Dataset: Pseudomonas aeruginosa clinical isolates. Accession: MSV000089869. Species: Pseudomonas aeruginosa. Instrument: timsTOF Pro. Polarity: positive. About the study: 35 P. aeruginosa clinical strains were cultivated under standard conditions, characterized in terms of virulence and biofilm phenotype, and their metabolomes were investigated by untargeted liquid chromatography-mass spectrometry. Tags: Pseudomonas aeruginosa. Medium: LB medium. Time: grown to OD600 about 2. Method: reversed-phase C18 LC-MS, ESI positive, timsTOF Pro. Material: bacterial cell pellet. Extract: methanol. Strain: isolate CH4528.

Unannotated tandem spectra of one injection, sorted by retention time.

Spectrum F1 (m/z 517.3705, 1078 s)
517.372 100
215.134 11
187.086 10
331.978 9
415.415 7
312.015 7
468.304 7
156.071 6
399.207 6
189.050 5
158.968 5
194.113 5
200.143 5
432.869 4

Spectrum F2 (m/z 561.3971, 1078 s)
561.397 100
90.979 8
101.074 7
523.970 5
559.175 5
145.055 4
198.133 4
156.955 4
334.277 4
226.956 4
232.909 3
313.074 3

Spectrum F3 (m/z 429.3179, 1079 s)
429.320 100
90.977 17
158.963 10
226.957 7
101.075 6
84.960 5
156.954 5
81.018 5
175.034 4
384.229 4
159.079 3
197.125 2

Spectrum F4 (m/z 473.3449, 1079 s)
473.344 100
70.065 11
71.085 6
82.944 6
168.084 5
430.343 4
134.021 4

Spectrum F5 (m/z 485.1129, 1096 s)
485.113 100
156.955 10
214.907 4
81.019 4
71.086 3
155.013 3
189.101 3
257.244 3
135.045 3
208.036 3
216.919 3
225.063 2
141.053 2
313.286 2
453.791 2
156.140 2
192.997 2
224.942 2
453.297 2
81.071 2
243.928 2
238.880 2
201.049 1
267.122 1
290.946 1
292.902 1

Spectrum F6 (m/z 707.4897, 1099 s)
707.487 100
564.506 13
412.867 9
566.514 9
370.870 9
379.188 9
234.896 8
285.144 8
90.979 7
192.070 7
356.033 7
687.710 7
630.688 6
200.980 6
226.951 6
564.540 6
313.169 5
649.454 5
164.929 5
327.842 5
663.051 5
362.926 4
216.917 4

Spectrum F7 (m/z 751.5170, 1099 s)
751.517 100
577.516 58
578.519 32
226.954 21
95.084 16
246.916 13
109.104 11
721.419 11
80.947 11
135.005 11
557.915 11
91.055 10
208.110 10
70.066 10
90.973 10
261.084 10
453.244 10
430.919 10
274.971 9
352.868 9
530.827 9
557.214 9
98.985 8
688.731 8
67.052 7
128.956 7
665.839 7
216.924 7

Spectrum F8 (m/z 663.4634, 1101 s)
663.463 100
90.976 9
554.873 7
70.064 6
273.144 6
174.131 5
290.921 5
521.408 5
452.810 4
297.063 4
109.052 4
121.015 4
528.738 4
278.056 4
106.951 4
198.977 4
200.961 4
158.966 4
153.052 3
577.345 3
412.864 3
661.628 3
337.196 3
177.149 3
210.111 3
521.431 3
216.924 3
502.878 3

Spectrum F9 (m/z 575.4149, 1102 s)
575.414 100
57.070 20
427.408 11
388.127 8
178.128 8
97.099 6
211.142 6
361.143 6
392.851 6
460.839 5
374.844 5
557.371 5
252.161 4
540.085 4
214.914 4
461.286 4
434.335 3
404.943 3
404.970 3

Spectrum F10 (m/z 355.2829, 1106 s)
355.282 100
113.079 15
61.010 14
101.043 10
85.047 9
55.054 8
125.081 7
108.041 7
131.089 7
169.075 7
71.031 6
75.024 6
71.086 6
90.978 6
82.944 5
73.009 4
77.004 4
185.115 3
197.159 3
99.061 3
197.129 3

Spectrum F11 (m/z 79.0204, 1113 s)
63.998 100
46.994 21
62.990 14
45.987 11
54.497 11
62.020 10
65.993 9
53.038 7
51.021 6

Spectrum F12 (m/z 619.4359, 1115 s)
619.437 100
258.217 6
369.299 6
603.771 6
491.445 5
90.976 5
84.996 5
292.124 5
197.122 5
289.135 5
583.159 4
156.955 4
575.281 3
336.855 3
447.825 3
573.353 3

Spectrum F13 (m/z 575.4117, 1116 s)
575.413 100
238.958 12
80.947 11
315.184 9
45.034 9
237.217 8
67.054 8
81.070 8
71.085 7
95.059 6
95.087 6
573.524 6
238.935 5
83.084 5
178.135 4
292.931 4
533.506 4
573.417 4
531.282 3

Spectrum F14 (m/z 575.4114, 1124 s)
575.414 100
110.074 14
57.069 14
210.050 14
144.933 12
424.808 9
573.413 8
80.946 7
214.915 6
519.151 5

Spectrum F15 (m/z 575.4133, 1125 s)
575.412 100
81.071 16
70.063 14
85.100 14
88.979 14
141.127 13
380.805 12
224.157 11
106.951 11
338.832 11
57.069 11
211.144 10
415.210 10
110.072 10
123.116 10
173.121 10
207.121 8
310.251 8
476.428 8
488.854 8
281.002 7
285.242 7
506.893 7
223.154 6

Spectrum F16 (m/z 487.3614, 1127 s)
487.362 100
185.153 15
165.112 12
158.960 10
114.951 9
444.822 9
221.218 9
431.237 8
313.277 7
132.988 7
216.924 7
282.872 6
121.088 5
155.008 5
156.951 5
386.287 4

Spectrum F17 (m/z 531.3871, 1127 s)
531.388 100
229.152 12
319.180 9
464.719 8
339.291 6
109.112 6
438.206 5
229.168 5
158.962 5
222.907 5
242.947 4
243.933 4
529.549 4
385.271 4
529.419 4
178.115 4
190.923 4
329.094 4

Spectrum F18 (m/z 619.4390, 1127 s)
619.439 100
128.953 15
84.044 15
144.083 10
289.103 10
344.845 9
599.466 9
312.141 8
543.349 8
156.953 8
226.949 7
173.078 7
179.068 7
366.327 6
224.944 6

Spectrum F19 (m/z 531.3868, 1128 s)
531.385 100
195.004 45
55.053 8
81.069 8
215.086 7
229.152 6
355.250 6
57.034 6
339.288 6
71.088 6
312.160 6
125.132 5
149.048 5
178.116 5
379.283 5
101.061 4
316.938 4
236.910 3
226.953 3

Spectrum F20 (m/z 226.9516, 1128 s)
90.976 100
171.112 13
84.042 12
176.118 11
158.105 10
81.072 9
177.130 9
72.937 7
195.134 7
112.970 7
203.142 7
100.972 6
152.069 6
158.966 5

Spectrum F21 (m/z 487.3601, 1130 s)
487.359 100
216.925 22
90.977 18
165.115 14
314.277 14
156.953 12
243.137 10
81.017 10
158.965 10
122.060 9
313.273 9
226.954 9
80.950 7
218.082 7
151.002 7
224.941 7
284.894 7
394.296 6
179.182 6
194.117 6
304.925 5
156.136 5
256.911 5
82.950 5
292.104 5
485.366 4
184.983 4
211.034 4

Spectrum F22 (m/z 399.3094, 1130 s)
399.310 100
119.079 17
95.087 14
135.003 12
355.220 11
296.294 11
69.070 10
103.005 8
235.133 7
179.936 6

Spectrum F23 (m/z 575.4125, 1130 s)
575.412 100
142.938 18
81.070 18
69.069 17
71.087 16
80.947 13
93.072 13
113.095 13
178.132 11
326.207 11
544.479 11
175.031 10
109.101 9
266.262 8
517.465 8
304.898 7
473.899 7
332.837 6
395.005 6
252.174 5

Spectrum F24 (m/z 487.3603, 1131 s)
487.363 100
80.950 26
235.133 18
216.922 15
313.279 15
314.276 14
315.281 14
226.948 12
99.114 11
430.255 10
81.017 10
175.148 10
155.011 8
314.115 6
352.248 5
217.047 5
278.186 5

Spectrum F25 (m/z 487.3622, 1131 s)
487.360 100
80.947 17
109.102 11
95.087 10
110.103 10
98.984 9
313.272 9
194.117 9
156.953 8
214.909 8
314.277 8
150.087 7
156.015 7
318.825 7
216.926 6
187.030 6
183.103 5
226.956 5
315.281 5
318.862 4
437.761 4

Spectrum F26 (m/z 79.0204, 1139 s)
63.997 100
79.021 24
61.010 19
46.995 11
62.019 9
60.480 8
50.986 7
62.989 7
48.975 6

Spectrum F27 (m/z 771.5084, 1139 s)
195.003 100
771.507 15
226.951 15
577.523 15
81.068 14
90.976 12
55.054 8
197.008 8
179.002 6
69.070 6
57.068 6
721.419 5
156.959 5
366.867 5
266.876 5
489.252 5
576.513 5
106.949 5
164.986 5
197.129 5
68.057 4
599.503 4

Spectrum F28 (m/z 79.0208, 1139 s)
63.998 100
79.022 45
61.010 40
48.973 13
62.018 13
46.994 10
64.703 5

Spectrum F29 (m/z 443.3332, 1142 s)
443.334 100
85.102 11
383.249 11
175.032 10
224.928 9
327.184 9
156.953 8
182.962 7
317.211 6
319.060 6
172.928 5
185.121 5

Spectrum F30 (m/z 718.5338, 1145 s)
577.518 100
578.520 40
579.530 13
282.279 10
69.069 9
55.055 8
57.069 6
575.499 5
133.086 5
111.117 5
265.254 5
123.116 4
71.086 4
85.101 4
